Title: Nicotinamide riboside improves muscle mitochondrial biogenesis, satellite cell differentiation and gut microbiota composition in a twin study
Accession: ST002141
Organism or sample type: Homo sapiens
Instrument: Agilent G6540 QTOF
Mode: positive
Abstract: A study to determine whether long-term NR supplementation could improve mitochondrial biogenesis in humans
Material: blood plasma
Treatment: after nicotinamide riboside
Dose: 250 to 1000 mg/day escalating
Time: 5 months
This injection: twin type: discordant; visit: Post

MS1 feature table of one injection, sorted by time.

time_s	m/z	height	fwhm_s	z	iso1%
707	312.160	5.2e2	17	-	-
707	510.393	4.1e2	5	-	-
708	123.055	5.9e2	24	-	-
708	150.076	5.7e2	25	-	-
708	235.135	5.5e2	3	-	-
708	121.088	5.3e2	20	-	-
708	133.104	4.2e2	8	-	-
708	305.268	3.9e2	18	-	-
708	410.346	3.9e2	7	-	-
708	169.130	3.8e2	8	-	-
708	334.311	6.9e2	15	-	-
708	352.321	6.4e2	13	-	-
708	290.283	6.2e2	4	-	-
708	195.183	5.3e2	5	-	-
708	253.098	4.4e2	4	-	-
709	109.076	1.1e3	6	-	-
709	352.315	5.8e2	6	-	-
709	297.244	5.8e2	7	-	-
709	563.467	4.0e2	15	-	-
709	251.186	5.4e2	12	-	-
709	142.122	5.2e2	15	-	-
710	262.253	7.4e2	18	-	-
710	365.342	6.1e2	4	-	-
710	147.055	4.9e2	34	-	-
711	508.545	4.4e2	27	-	-
711	230.176	4.4e2	8	-	-
711	440.376	4.2e2	4	-	-
711	711.206	4.0e2	24	-	-
711	354.336	7.5e2	21	-	-
711	365.347	6.0e2	4	-	-
711	226.122	5.2e2	15	-	-
711	214.185	4.9e2	9	-	-
711	406.202	4.0e2	9	-	-
712	209.166	7.2e2	7	-	-
712	228.160	5.6e2	6	-	-
712	256.174	5.4e2	18	-	-
712	169.086	5.3e2	6	-	-
712	708.509	5.2e2	13	-	-
712	200.200	4.8e2	9	-	-
712	125.071	4.0e2	7	-	-
712	225.124	3.8e2	13	-	-
712	223.217	7.5e2	7	-	-
712	288.255	5.2e2	12	-	-
712	224.128	4.2e2	3	-	-
713	139.050	9.4e2	7	-	-
713	152.101	5.6e2	7	-	-
713	128.107	5.0e2	12	-	-
713	240.196	4.9e2	4	-	-
713	153.101	4.6e2	24	-	-
713	142.096	4.5e2	4	-	-
713	223.990	4.4e2	13	-	-
713	716.553	4.0e2	16	-	-
714	358.092	9.9e2	5	-	-
714	245.193	7.2e2	9	-	-
714	283.176	5.9e2	10	-	-
714	327.203	3.9e2	7	-	-
714	243.136	8.2e2	10	-	-
714	255.206	5.8e2	9	-	-
714	289.294	5.0e2	9	-	-
714	126.109	4.6e2	21	-	-
714	542.429	4.5e2	12	-	-
715	279.161	7.5e2	13	-	-
715	280.237	6.3e2	15	-	-
715	218.078	5.8e2	4	-	-
715	528.427	5.0e2	6	-	-
715	211.169	4.5e2	19	-	-
716	167.118	4.2e2	15	-	-
716	365.342	6.5e2	6	-	-
716	496.341	6.3e2	25	-	-
716	92.933	5.9e2	6	-	-
716	294.208	5.6e2	3	-	-
716	89.060	5.6e2	21	-	-
716	746.562	5.1e2	24	-	-
716	367.376	4.4e2	17	-	-
717	337.324	8.6e2	7	-	-
717	193.143	7.8e2	10	-	-
717	74.096	5.1e2	25	-	-
717	223.178	4.9e2	9	-	-
717	184.143	4.2e2	10	-	-
717	676.678	3.8e2	21	-	-
717	234.097	8.5e2	6	-	-
717	133.075	6.3e2	10	-	-
717	141.102	6.1e2	18	-	-
717	167.154	4.7e2	7	-	-
717	222.150	4.6e2	4	-	-
717	267.225	4.1e2	4	-	-
717	586.458	4.1e2	14	-	-
718	239.084	8.6e2	2	-	-
718	440.384	5.9e2	7	-	-
718	408.331	5.8e2	4	-	-
718	258.207	4.1e2	10	-	-
719	200.164	5.8e2	15	-	-
719	437.374	5.2e2	23	-	-
719	268.227	5.1e2	10	-	-
719	395.169	3.8e2	3	-	-
719	206.192	5.4e2	8	-	-
719	224.131	5.3e2	4	-	-
720	262.251	6.2e2	7	-	-
720	209.202	5.4e2	8	-	-
720	279.157	5.2e2	7	-	-
